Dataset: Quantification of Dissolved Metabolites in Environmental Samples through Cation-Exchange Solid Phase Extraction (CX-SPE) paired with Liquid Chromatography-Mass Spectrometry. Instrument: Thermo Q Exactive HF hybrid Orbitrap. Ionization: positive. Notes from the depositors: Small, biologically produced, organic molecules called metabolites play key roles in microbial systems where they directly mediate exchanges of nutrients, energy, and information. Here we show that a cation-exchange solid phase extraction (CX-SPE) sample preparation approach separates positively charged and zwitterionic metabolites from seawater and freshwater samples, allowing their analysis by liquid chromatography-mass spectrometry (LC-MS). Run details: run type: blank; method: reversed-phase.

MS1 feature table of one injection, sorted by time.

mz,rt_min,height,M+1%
178.998,0.74,1.6e5,-
181.646,0.74,1.5e5,-
159.063,0.74,1.3e5,-
125.096,0.74,1.2e5,-
268.981,0.74,7.9e4,-
98.985,0.74,4.6e5,-
225.029,0.74,4.5e5,-
171.113,0.74,3.1e5,-
199.975,0.74,2.9e5,-
230.085,0.74,2.3e5,-
202.014,0.74,2.3e5,-
128.057,0.74,2.1e5,-
217.572,0.74,2.0e5,-
119.961,0.74,1.5e5,-
137.971,0.74,1.2e5,-
157.061,0.74,1.1e5,-
170.092,0.74,1.1e5,-
119.086,0.74,1.1e5,-
159.076,0.74,9.3e4,-
202.107,0.74,8.9e4,-
456.106,0.74,8.7e4,-
181.049,0.74,8.5e4,-
155.991,0.74,7.5e4,-
222.528,0.75,2.1e5,-
146.069,0.75,1.4e5,-
143.107,0.75,1.2e5,-
204.033,0.75,1.2e5,-
110.522,0.75,1.2e5,-
167.070,0.75,6.3e4,-
188.092,0.75,4.9e5,-
134.118,0.75,3.5e5,-
124.087,0.75,3.3e5,-
188.563,0.75,2.0e5,-
170.096,0.75,2.0e5,-
111.081,0.75,1.5e5,-
163.001,0.75,1.3e5,-
101.079,0.75,9.4e4,-
232.027,0.75,9.4e4,-
135.011,0.75,8.6e4,-
214.906,0.75,8.5e4,-
